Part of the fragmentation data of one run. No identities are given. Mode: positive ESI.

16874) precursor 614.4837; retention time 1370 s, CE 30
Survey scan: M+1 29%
50.001[23] 65.910[20] 89.060[100] 91.066[26] 123.933[20] 133.086[72] 165.037[23] 302.784[36]
302.800[33] 319.214[23] 387.084[23] 590.841[28]

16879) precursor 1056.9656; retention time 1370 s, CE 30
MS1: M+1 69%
74.097[100] 89.032[13] 211.006[88] 211.019[35] 216.129[15] 224.247[14] 302.795[28] 384.326[45]
401.352[18] 447.676[14] 704.950[16]

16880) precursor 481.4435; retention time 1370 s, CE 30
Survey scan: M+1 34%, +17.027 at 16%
50.934[27] 56.994[27] 93.037[36] 141.049[30] 151.018[26] 175.858[28] 219.929[29] 302.798[100]
400.717[26] 481.444[33]

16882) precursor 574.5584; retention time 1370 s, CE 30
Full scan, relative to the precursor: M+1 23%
62.078[45] 62.951[42] 130.060[50] 143.978[48] 235.039[47] 297.170[52] 302.789[100] 360.031[48]
459.003[51]

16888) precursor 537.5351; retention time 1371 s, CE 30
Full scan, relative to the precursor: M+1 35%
50.016[9] 62.088[12] 75.026[12] 87.035[12] 93.037[20] 176.004[9] 224.973[13] 281.294[21]
282.279[100] 299.305[25] 302.784[14] 302.801[13] 333.342[11] 439.759[10]

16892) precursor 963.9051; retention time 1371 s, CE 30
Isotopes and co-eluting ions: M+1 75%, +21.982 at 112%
100.112[24] 214.917[28] 302.787[10] 364.356[26] 381.383[100] 494.556[9] 533.874[8] 645.628[47]
690.237[9] 691.228[8] 756.472[9] 765.903[9] 791.159[8] 804.184[9]

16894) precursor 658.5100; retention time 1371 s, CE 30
89.060[85] 111.117[31] 133.086[100] 239.149[30] 302.787[54] 302.805[32] 328.239[31] 358.311[62]
359.312[43] 385.331[61] 415.040[28] 655.105[34]

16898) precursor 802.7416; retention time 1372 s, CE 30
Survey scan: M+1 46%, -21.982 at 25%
138.055[9] 210.854[100] 336.888[12] 408.680[9] 774.754[10]

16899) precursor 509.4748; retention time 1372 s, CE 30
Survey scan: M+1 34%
54.966[16] 83.070[14] 93.037[32] 117.037[17] 129.052[16] 182.195[19] 230.202[15] 232.036[17]
302.790[100] 336.926[16] 414.807[16] 509.471[19]

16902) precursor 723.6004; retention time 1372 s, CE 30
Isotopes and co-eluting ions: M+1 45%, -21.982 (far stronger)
62.009[4] 154.134[5] 495.264[23] 520.887[5] 551.326[9] 723.600[100]

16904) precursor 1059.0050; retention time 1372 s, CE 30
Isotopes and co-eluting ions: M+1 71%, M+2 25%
74.097[55] 172.044[30] 214.985[100] 247.088[37] 302.792[41] 498.283[35] 508.275[38] 984.563[36]
993.610[41]

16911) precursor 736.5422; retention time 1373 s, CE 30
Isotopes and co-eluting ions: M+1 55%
74.097[100] 86.028[11] 114.147[9] 144.978[10] 172.958[10] 240.219[10] 293.910[11] 302.795[63]
355.371[11] 359.697[11] 550.739[12] 565.880[11] 592.528[12] 705.180[24]

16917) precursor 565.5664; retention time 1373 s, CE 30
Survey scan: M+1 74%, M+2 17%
72.894[18] 93.037[24] 148.087[19] 201.117[20] 265.774[20] 282.279[90] 302.788[100] 309.326[31]
310.309[59] 346.003[19] 415.488[18]

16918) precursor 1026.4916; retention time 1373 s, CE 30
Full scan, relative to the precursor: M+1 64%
103.946[42] 113.149[44] 138.080[41] 169.942[43] 302.782[100] 302.806[66] 596.601[51] 704.829[62]

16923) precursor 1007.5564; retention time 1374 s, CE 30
90.126[24] 102.118[28] 157.017[22] 271.059[24] 282.326[25] 302.795[100] 316.192[25] 344.328[24]
436.275[24] 547.665[26]

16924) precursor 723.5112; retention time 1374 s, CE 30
93.898[25] 118.146[23] 133.052[26] 187.002[24] 196.038[27] 209.918[27] 301.136[22] 302.796[70]
303.830[25] 334.860[24] 350.671[23] 463.541[25] 495.265[100] 551.327[58]

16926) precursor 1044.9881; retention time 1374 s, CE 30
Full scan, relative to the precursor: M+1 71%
148.975[16] 302.790[100] 337.200[19] 338.045[17] 394.826[18] 518.181[22] 705.048[23]

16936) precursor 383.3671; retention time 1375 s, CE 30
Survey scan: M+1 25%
66.061[24] 66.964[22] 128.107[24] 211.774[28] 211.787[100] 211.804[24] 250.821[23] 301.288[40]
302.794[48] 312.263[21] 348.886[21] 349.177[21] 354.252[25] 383.366[59]

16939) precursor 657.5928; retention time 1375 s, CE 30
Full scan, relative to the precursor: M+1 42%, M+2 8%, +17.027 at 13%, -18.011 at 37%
72.070[12] 105.070[13] 169.805[11] 196.810[11] 271.984[13] 283.312[11] 302.780[26] 302.801[41]
355.298[11] 358.310[100] 384.325[50] 397.464[11] 449.344[11] 522.693[14]

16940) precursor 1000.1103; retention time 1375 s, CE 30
78.084[16] 81.070[21] 209.875[20] 236.811[17] 289.211[24] 302.787[100] 676.908[27] 686.076[22]
704.195[36] 878.276[20] 963.017[20]

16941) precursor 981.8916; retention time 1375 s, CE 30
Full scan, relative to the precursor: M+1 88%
173.991[24] 175.054[23] 198.834[23] 236.268[24] 259.050[25] 302.790[100] 341.753[25] 348.282[24]
384.325[35] 487.672[27] 525.727[26] 552.856[25] 701.691[31] 873.737[24]

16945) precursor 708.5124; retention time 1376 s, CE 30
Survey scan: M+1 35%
59.892[16] 116.065[15] 213.247[100] 376.164[20] 397.030[18] 419.205[18] 423.654[17] 495.264[72]
504.941[18] 540.664[20] 551.326[51] 667.491[19]

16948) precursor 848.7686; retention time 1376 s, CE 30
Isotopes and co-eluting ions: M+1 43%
81.070[40] 230.058[40] 235.003[49] 244.021[39] 302.779[40] 302.798[100] 309.859[39] 410.351[47]
470.110[46] 625.628[50] 641.743[53] 678.060[43] 713.753[41] 783.080[45]

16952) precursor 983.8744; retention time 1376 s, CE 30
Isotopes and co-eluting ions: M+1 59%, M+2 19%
105.070[5] 131.085[5] 302.789[5] 355.299[11] 367.298[4] 384.325[100] 401.352[29]

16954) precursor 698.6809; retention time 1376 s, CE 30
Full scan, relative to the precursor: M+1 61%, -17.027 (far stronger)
51.907[28] 95.071[27] 194.230[27] 302.788[100] 358.966[29] 369.350[84] 428.023[31] 671.661[31]

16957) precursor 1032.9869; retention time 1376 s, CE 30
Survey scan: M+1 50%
73.093[19] 159.889[23] 251.830[22] 302.784[100] 302.806[52] 370.133[22] 382.797[23] 404.389[21]
462.465[23] 546.530[20] 705.143[24] 708.249[22] 1015.943[22]

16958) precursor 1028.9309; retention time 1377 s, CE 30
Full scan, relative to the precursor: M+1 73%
131.085[7] 277.877[6] 302.789[37] 355.299[14] 384.325[100] 401.351[51] 471.041[6] 524.513[8]
705.464[14]

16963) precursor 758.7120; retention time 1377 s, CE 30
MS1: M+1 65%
74.097[100] 90.025[5] 144.823[5] 184.073[14] 261.242[5] 272.150[6] 299.061[9] 302.790[40]
316.203[5] 386.341[12] 404.060[6] 627.062[5] 713.155[12] 737.013[5]

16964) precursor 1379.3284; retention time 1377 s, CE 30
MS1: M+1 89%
147.117[20] 274.871[18] 302.776[29] 302.798[78] 369.351[100] 464.791[17] 505.736[19] 651.985[19]
705.892[37] 720.112[17] 1020.217[19] 1056.850[19] 1078.799[20] 1239.146[21]

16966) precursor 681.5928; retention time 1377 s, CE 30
100.112[27] 364.357[25] 381.383[100] 645.628[27]

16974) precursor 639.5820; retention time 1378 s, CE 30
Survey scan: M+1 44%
88.877[40] 89.025[40] 105.070[63] 144.126[39] 223.894[41] 358.310[100]

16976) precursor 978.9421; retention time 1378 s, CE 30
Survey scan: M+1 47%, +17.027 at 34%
86.935[33] 118.910[35] 302.800[100] 343.126[40] 350.918[37] 702.212[46] 752.600[40] 972.126[37]

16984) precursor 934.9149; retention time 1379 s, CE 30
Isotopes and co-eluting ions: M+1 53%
71.086[65] 72.099[43] 85.102[58] 104.915[37] 122.854[44] 302.779[100] 302.803[76] 363.174[46]
397.656[38] 434.849[41] 683.445[50] 770.034[42] 795.631[53]

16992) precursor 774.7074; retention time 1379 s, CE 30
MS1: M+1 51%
74.097[100] 384.326[23]

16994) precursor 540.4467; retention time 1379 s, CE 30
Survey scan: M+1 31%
87.940[39] 89.060[100] 104.959[42] 131.828[37] 133.086[94] 173.151[38] 182.969[43] 205.979[39]
211.035[37] 221.124[36] 224.796[35] 302.799[70] 356.967[54]

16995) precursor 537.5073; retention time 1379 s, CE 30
71.925[9] 99.980[11] 244.963[13] 251.173[11] 281.294[24] 282.279[100] 292.359[11] 299.304[21]
302.800[16] 345.008[10] 537.504[28]

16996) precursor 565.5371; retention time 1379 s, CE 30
93.037[16] 215.148[14] 265.256[12] 282.279[66] 302.793[28] 309.326[28] 310.310[100] 328.694[12]
404.403[13] 431.462[12] 447.113[11] 548.180[17] 565.532[20]

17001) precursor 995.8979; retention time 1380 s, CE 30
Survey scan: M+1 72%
85.034[20] 89.025[17] 95.086[25] 114.842[18] 179.126[23] 233.741[21] 302.791[100] 375.869[24]
606.263[25] 626.954[22] 683.239[23] 995.892[85]

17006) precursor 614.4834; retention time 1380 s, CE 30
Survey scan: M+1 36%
50.965[13] 62.073[14] 89.060[64] 133.086[33] 159.870[13] 211.000[38] 211.013[100] 279.075[13]
302.794[36] 314.272[13] 350.283[13] 438.123[13] 503.076[13] 511.098[14]

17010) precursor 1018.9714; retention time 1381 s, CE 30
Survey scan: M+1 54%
81.070[39] 101.923[30] 252.857[31] 278.733[30] 302.780[91] 302.802[100] 341.800[28] 359.917[30]
363.900[37] 421.180[32] 704.426[51] 781.492[34]

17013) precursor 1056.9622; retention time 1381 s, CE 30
74.097[100] 74.928[17] 115.019[15] 148.876[15] 229.016[14] 270.816[15] 355.298[16] 384.325[50]
401.352[27] 607.904[17] 656.241[15]

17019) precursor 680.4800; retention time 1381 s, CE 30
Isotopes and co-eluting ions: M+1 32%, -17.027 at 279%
62.072[15] 73.947[12] 102.861[10] 211.003[31] 211.015[100] 277.009[12] 302.791[38] 389.421[13]
495.263[27] 606.218[12]

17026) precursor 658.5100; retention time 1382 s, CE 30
89.060[100] 133.086[58] 139.139[24] 178.798[26] 302.788[48] 332.396[29] 358.310[55] 359.312[83]
384.326[27] 385.329[46] 403.062[26] 439.177[24] 442.659[27] 617.196[27]

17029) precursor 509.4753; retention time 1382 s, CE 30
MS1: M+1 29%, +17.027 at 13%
93.037[29] 117.995[29] 159.874[24] 184.134[27] 302.797[100] 361.216[28] 437.347[26] 453.437[25]
509.471[54]

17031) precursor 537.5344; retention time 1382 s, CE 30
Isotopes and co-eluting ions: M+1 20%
93.037[15] 159.067[12] 188.891[11] 208.870[12] 225.775[11] 281.295[20] 282.278[100] 299.305[22]
302.781[26] 302.802[24] 326.931[13]

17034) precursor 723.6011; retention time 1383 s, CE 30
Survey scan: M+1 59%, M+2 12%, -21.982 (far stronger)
63.942[4] 194.811[4] 301.027[4] 302.783[5] 369.439[4] 420.296[5] 453.474[4] 495.263[26]
551.329[8] 587.132[5] 723.599[100]

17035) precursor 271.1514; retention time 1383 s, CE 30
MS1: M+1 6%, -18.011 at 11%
58.067[6] 64.956[5] 211.094[6] 214.983[22] 229.104[12] 229.143[7] 271.151[100]

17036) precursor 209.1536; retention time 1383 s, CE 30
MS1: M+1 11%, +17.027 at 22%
80.941[6] 96.921[7] 105.070[6] 149.023[32] 149.059[12] 159.875[6] 167.055[20] 191.107[7]
191.142[13] 209.153[100]

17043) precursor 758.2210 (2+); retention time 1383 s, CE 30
104.346[24] 129.074[32] 166.878[26] 184.073[85] 220.017[29] 299.061[100] 302.799[58] 330.708[31]
359.029[61] 536.147[31] 701.610[37] 858.820[31] 1333.132[30]

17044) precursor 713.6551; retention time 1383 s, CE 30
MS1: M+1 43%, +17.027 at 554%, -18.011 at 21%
94.126[85] 118.101[80] 142.029[75] 169.885[84] 184.810[92] 186.955[83] 302.814[99] 320.022[94]
334.653[96] 414.371[100] 597.616[86]

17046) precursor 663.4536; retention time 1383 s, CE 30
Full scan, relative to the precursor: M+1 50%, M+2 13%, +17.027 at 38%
57.070[5] 100.112[24] 130.052[4] 180.125[5] 194.789[5] 276.182[5] 302.800[13] 364.357[20]
381.383[100] 426.053[5] 439.202[9] 495.264[42] 551.325[13] 645.628[8]

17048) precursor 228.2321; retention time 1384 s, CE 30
51.952[4] 78.936[4] 94.043[3] 98.028[3] 105.034[10] 119.139[4] 149.059[46] 183.866[4]
228.232[100]

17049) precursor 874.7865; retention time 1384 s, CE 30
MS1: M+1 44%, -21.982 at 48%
64.001[34] 65.968[28] 95.086[39] 117.885[32] 213.128[100] 213.141[82] 302.798[40] 339.259[31]
346.984[34] 430.042[33] 438.835[31] 618.058[34]

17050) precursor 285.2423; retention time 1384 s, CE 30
51.942[60] 60.894[58] 64.016[61] 77.890[56] 83.086[72] 95.086[89] 121.101[73] 121.863[54]
134.112[61] 169.086[57] 189.164[63] 243.083[100]

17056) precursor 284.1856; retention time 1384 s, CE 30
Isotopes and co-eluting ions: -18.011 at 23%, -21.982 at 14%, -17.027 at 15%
74.061[100] 87.878[87] 133.866[86] 148.858[83] 159.849[96] 211.156[88]

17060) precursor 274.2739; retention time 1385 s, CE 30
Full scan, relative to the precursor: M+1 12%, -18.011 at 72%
62.896[2] 74.097[3] 115.981[2] 123.004[3] 274.273[100]

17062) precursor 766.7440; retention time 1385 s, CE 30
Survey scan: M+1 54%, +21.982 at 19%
225.002[66] 302.788[100] 317.757[59] 390.284[55] 493.262[62]

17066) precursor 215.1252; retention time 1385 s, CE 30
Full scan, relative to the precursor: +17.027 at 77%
51.078[7] 61.998[9] 80.007[7] 109.101[22] 127.075[12] 137.059[14] 155.070[23] 155.106[19]
159.872[9] 169.085[10] 215.125[100]

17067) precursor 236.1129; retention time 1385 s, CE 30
75.098[25] 94.957[21] 113.060[24] 159.065[100] 180.949[24]

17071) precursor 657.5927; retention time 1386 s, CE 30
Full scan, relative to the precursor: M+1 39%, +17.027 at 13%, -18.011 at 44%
105.070[14] 131.085[8] 236.183[9] 302.783[31] 302.803[19] 345.115[8] 351.331[9] 358.310[100]
384.325[33] 650.149[11]

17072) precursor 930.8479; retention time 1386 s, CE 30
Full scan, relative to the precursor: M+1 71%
81.875[35] 96.994[34] 125.122[34] 246.093[37] 287.903[35] 302.780[43] 302.798[100] 346.005[45]
383.410[34] 673.887[40] 719.508[36] 723.843[36] 752.039[40] 863.096[40]

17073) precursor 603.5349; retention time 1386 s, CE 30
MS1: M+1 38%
60.931[34] 69.070[42] 71.086[33] 81.070[51] 95.086[49] 110.958[32] 127.096[35] 134.987[30]
164.000[33] 211.784[39] 261.324[39] 293.797[34] 302.792[100] 387.294[37]

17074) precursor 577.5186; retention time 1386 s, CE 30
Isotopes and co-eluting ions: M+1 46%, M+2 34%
61.988[51] 69.070[56] 82.889[57] 85.101[52] 93.037[58] 109.101[62] 180.858[55] 255.267[54]
302.793[73] 313.838[56] 577.517[100]

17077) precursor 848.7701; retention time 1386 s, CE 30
213.252[100] 302.797[27] 634.996[23] 745.957[27]

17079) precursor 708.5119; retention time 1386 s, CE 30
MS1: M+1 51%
156.047[23] 164.056[22] 213.945[100] 302.792[39] 406.844[26] 459.994[27] 495.265[82] 551.326[34]
608.881[24]

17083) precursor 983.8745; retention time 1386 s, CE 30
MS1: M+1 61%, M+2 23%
105.070[6] 131.085[4] 302.792[5] 355.299[12] 384.325[100] 401.352[31]

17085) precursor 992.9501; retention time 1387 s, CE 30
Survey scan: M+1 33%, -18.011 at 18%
73.062[25] 89.061[24] 302.798[100] 349.279[29] 354.337[26] 725.947[27] 755.879[27]

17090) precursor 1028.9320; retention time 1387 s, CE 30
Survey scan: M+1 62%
80.877[6] 131.085[5] 191.966[7] 239.973[5] 239.986[6] 302.779[8] 302.800[19] 355.298[11]
364.029[6] 384.325[100] 401.352[47] 704.186[8] 902.043[6] 959.510[6]

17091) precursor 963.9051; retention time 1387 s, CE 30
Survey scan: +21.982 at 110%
100.112[27] 100.901[8] 102.964[8] 163.861[8] 194.079[9] 213.182[20] 213.194[33] 364.357[25]
381.383[100] 449.757[10] 468.707[9] 645.628[53] 671.947[11] 758.729[9]

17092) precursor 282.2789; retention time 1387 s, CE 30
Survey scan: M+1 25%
80.040[23] 84.962[22] 85.101[26] 85.883[22] 111.117[27] 129.143[22] 178.064[29] 213.168[24]
240.059[22] 265.251[28] 282.278[100]

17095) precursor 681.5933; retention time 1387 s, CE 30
100.112[27] 105.070[4] 214.071[4] 364.357[25] 381.383[100] 645.627[28]

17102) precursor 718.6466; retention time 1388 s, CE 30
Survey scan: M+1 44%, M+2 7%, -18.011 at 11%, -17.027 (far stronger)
85.893[14] 105.070[20] 115.045[16] 154.029[13] 205.772[15] 214.919[53] 219.225[16] 260.178[14]
302.796[25] 341.796[15] 344.985[18] 384.325[100] 401.351[39] 540.702[15]

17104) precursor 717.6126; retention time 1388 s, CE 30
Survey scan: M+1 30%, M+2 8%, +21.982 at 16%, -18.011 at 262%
105.070[60] 108.067[46] 160.187[52] 173.131[46] 302.797[65] 374.651[45] 384.325[100] 428.806[56]
528.518[49] 545.462[52] 548.595[49]

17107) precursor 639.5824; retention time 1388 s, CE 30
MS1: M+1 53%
54.021[15] 82.081[16] 105.070[20] 122.161[16] 247.280[17] 271.972[16] 302.790[100] 336.298[16]
336.791[15] 358.310[34] 373.148[19] 479.295[16] 519.223[16] 534.981[15]

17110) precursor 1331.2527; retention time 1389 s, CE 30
95.086[64] 109.101[68] 121.101[100] 161.132[42] 302.765[52] 302.782[39] 302.799[44] 302.815[42]
342.261[46] 493.068[43] 572.949[40]

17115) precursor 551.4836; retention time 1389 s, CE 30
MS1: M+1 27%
111.849[18] 131.151[24] 302.794[100] 375.372[23] 395.961[25] 404.818[27] 416.923[24] 459.755[25]
490.389[26] 538.909[24]

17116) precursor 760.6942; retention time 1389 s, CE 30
184.073[100] 302.784[28] 302.824[22] 342.779[21] 384.324[42] 385.329[39] 467.514[23] 476.314[23]
619.701[25]

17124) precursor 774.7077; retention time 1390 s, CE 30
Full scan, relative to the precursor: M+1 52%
74.097[100] 384.326[20]

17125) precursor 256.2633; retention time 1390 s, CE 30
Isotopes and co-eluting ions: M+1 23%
55.026[8] 62.088[17] 73.029[12] 105.034[13] 105.920[9] 135.175[9] 144.138[34] 146.025[9]
163.075[47] 204.247[9] 209.797[11] 248.250[10] 256.263[100]

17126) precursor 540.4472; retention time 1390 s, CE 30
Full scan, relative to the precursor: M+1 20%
62.086[34] 62.088[51] 75.062[36] 89.060[79] 133.086[97] 154.882[29] 274.770[31] 302.796[100]
333.382[31] 333.694[34] 353.930[31] 376.084[30] 405.309[31] 444.073[29]

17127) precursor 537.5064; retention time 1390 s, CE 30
53.984[10] 70.062[10] 92.088[11] 93.037[12] 281.295[40] 282.279[100] 299.305[27] 302.790[49]
371.324[11] 386.018[11] 502.077[13]

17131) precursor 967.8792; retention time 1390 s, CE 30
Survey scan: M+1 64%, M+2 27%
79.091[9] 103.129[11] 157.188[11] 223.979[10] 302.784[56] 302.806[22] 311.777[10] 355.299[13]
380.337[11] 384.326[100] 386.341[38] 401.352[19] 709.505[21] 918.208[12]

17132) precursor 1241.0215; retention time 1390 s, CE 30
135.837[26] 147.116[54] 161.132[44] 197.029[28] 197.080[50] 302.797[100] 369.350[36] 496.366[27]
500.666[24] 671.784[26] 701.823[33] 701.882[33] 897.049[25]

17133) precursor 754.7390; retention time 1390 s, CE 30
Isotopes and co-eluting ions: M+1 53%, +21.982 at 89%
74.097[100] 88.932[37] 124.896[34] 190.823[36] 302.782[79] 302.802[47] 378.860[32] 381.382[39]
391.770[33] 444.833[32] 461.230[31] 478.577[31] 529.349[36] 701.619[47]

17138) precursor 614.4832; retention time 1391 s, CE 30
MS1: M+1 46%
62.072[19] 89.060[54] 125.160[11] 133.086[45] 158.888[8] 210.999[29] 211.013[100] 302.792[29]
380.074[11] 443.655[12] 511.859[13] 566.554[14]

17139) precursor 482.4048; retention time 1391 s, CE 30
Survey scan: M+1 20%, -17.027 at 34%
67.036[25] 89.060[90] 133.085[100] 159.993[29] 233.252[27] 302.796[82] 477.293[31]

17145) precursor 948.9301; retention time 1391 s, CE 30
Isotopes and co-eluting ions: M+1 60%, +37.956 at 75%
71.086[34] 78.045[31] 85.102[45] 100.871[24] 174.943[27] 302.794[100] 353.369[31] 382.794[25]
384.326[30] 552.333[28] 842.255[27] 936.401[28]

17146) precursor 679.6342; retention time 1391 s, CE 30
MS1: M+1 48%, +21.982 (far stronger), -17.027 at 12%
100.112[100] 123.043[70] 123.167[68] 168.205[60] 176.206[60] 178.055[68] 184.074[58] 193.122[65]
203.933[65] 206.977[63] 302.802[66] 381.382[99] 397.378[97]

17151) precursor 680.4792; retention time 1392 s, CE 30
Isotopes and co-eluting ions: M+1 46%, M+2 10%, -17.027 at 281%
132.013[35] 135.164[33] 183.997[38] 250.909[38] 289.302[38] 406.476[44] 495.264[100]

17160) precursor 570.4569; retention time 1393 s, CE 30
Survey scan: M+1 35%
62.087[36] 89.060[100] 94.063[25] 133.086[97] 160.013[27] 170.217[22] 214.148[26] 302.782[55]
302.802[57] 314.085[24] 384.755[23] 418.313[26] 478.566[26] 564.446[25]

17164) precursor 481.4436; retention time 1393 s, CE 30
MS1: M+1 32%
80.961[28] 93.037[32] 199.068[34] 210.989[29] 211.011[100] 211.029[31] 232.112[29] 294.314[31]
300.724[29] 302.787[45] 400.120[34] 420.420[30] 481.441[53]

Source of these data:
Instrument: Thermo Q Exactive HF-X Orbitrap
Method: data-dependent MS2, positive mode
Run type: pooled QC
Run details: chromatography: Reversed phase; Thermo Accucore C30 (150 x 2.1mm,2.6um); material: Hep3B Cells
Dataset: Hep3B PNPLA3 wild type and PNPLA3(I148M) lipidomics
Accession: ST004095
